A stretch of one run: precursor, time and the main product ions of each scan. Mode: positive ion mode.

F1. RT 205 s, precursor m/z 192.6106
181.102:100 161.054:76 132.033:47 119.078:43 117.088:41 135.042:41 117.105:40 172.095:39 114.975:38 133.065:38

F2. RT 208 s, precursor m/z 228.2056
149.059:100 211.095:39 105.033:27 150.065:18 206.131:13 183.145:13 184.169:12 198.099:12 206.051:11 183.109:10

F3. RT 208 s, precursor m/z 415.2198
233.077:100 234.079:18 205.130:10 167.070:6 233.118:6 173.065:6 301.182:6 222.080:4 199.123:4 199.150:4

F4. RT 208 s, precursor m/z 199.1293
199.130:100 183.146:41 156.136:17 187.078:14 189.086:13 137.026:11 196.068:11 166.109:10 191.153:10 182.156:10

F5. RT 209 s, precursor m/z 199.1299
199.129:100 183.147:35 156.136:18 109.102:11 172.051:8 183.190:8 165.136:8 115.073:8 153.085:7 181.146:7

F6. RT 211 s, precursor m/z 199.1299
199.127:100 183.147:65 95.085:32 184.160:27 166.075:25 184.192:23 187.077:23 124.086:23 127.113:23 113.094:22

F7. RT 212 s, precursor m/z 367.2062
367.209:100 251.127:52 365.201:47 195.100:24 349.190:22 310.171:20 239.059:19 265.146:18 232.136:15 308.149:15

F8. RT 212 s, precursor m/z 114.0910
114.091:100 95.031:16

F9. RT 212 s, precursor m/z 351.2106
351.210:100 202.105:19 97.102:16 250.149:14 333.202:14 123.115:12 103.075:11 263.133:9 349.193:8 307.169:8

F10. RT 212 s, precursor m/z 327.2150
273.189:100 97.068:97 125.090:93 227.157:88 293.175:73 245.045:67 303.072:65 105.074:64 291.159:64 228.164:63

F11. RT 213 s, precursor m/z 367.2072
367.208:100 251.126:41 309.167:21 167.071:18 252.116:18 183.104:14 249.150:13 365.195:13 349.197:12 167.104:12

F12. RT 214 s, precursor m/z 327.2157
143.109:100 109.068:97 291.199:68 284.059:66 225.040:65 85.071:64 274.136:63 153.910:61 273.117:61 257.186:60

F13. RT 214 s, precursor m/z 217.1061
173.080:100 217.104:96 155.065:86 177.070:50 214.106:49 199.074:48 111.044:47 198.049:46 193.081:44 135.956:43

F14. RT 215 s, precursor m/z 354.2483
354.246:100 352.216:44 121.064:25 103.076:25 89.062:22 139.133:21 344.177:19 209.101:19 254.065:19 181.100:19

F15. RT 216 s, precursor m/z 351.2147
351.212:100 293.137:37 235.092:24 333.195:21 296.926:21 178.929:17 222.103:16 91.056:15 103.075:15 315.171:15

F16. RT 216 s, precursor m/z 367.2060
367.208:100 365.195:55 347.174:30 123.087:27 295.076:26 141.077:25 97.064:23 267.128:23 193.081:22 179.107:21

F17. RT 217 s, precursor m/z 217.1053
217.104:100 173.077:36 206.068:26 152.054:25 135.127:24 151.045:24 186.069:24 85.071:23 89.056:23 161.048:22

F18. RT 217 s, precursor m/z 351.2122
351.213:100 349.161:38 349.192:31 172.975:31 250.075:31 250.126:31 151.089:30 217.160:29 95.048:29 124.052:28

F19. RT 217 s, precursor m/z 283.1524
107.053:100 135.111:86 271.113:68 114.058:59 233.100:59 262.109:59 230.032:57 139.067:56 202.106:56 264.160:55

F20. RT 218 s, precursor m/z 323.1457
323.145:100 321.163:46 292.139:20 207.142:18 130.089:18 235.104:18 316.156:18 119.085:18 164.068:17 128.982:16

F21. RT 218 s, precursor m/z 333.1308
167.068:100 137.058:96 193.078:81 149.058:67 136.819:55 85.098:53 227.102:53 249.055:52 271.100:50 181.050:48

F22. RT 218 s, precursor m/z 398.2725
398.273:100 381.245:44 147.102:30 103.077:28 225.819:22 339.167:22 187.068:21 223.123:21 245.239:21 347.100:20

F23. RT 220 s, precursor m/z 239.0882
239.086:100 125.064:17 178.114:16 149.136:16 153.053:16 189.078:16 223.129:15 143.105:15 199.029:15 217.084:14

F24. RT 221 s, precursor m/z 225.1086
225.105:100 151.109:34 155.128:30 165.093:30 214.112:30 171.941:28 204.146:28 193.076:27 157.202:27 179.110:27

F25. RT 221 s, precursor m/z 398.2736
398.273:100 381.247:27 103.076:27 133.083:23 129.090:23 239.092:22 175.097:17 275.091:16 167.107:15 294.103:15

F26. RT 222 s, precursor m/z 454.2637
454.265:100 155.071:41 437.236:34 199.093:31 217.104:30 239.084:23 452.257:22 173.079:21 192.113:21 438.240:21

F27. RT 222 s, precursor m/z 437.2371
245.137:100 375.197:68 232.060:65 155.066:57 435.234:57 217.106:49 346.130:46 336.103:38 125.097:37 173.084:36

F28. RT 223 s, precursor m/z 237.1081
237.111:100 195.094:30 179.049:15 196.157:12 215.120:12 215.178:11 190.079:11 201.090:11 225.043:11 191.065:10

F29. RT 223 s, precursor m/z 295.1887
295.187:100 174.051:53 101.039:47 182.040:47 187.090:47 202.101:45 99.061:44 215.152:43 83.086:42 110.074:42

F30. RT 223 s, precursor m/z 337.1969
335.181:100 211.075:77 176.087:62 300.206:62 171.080:61 275.076:56 330.157:55 135.078:50 252.129:50 247.085:49

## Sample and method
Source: Homo sapiens
MS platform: maXis
Preparation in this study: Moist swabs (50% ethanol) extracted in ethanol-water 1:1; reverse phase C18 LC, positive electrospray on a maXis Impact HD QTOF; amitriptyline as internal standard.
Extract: ethanol-water (1:1)
Method: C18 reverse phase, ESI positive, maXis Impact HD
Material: skin swab, index finger
Clinical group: healthy
Study: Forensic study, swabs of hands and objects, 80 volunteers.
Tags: Forensic, Objects, Human habitat, Hands, Skin, Swab
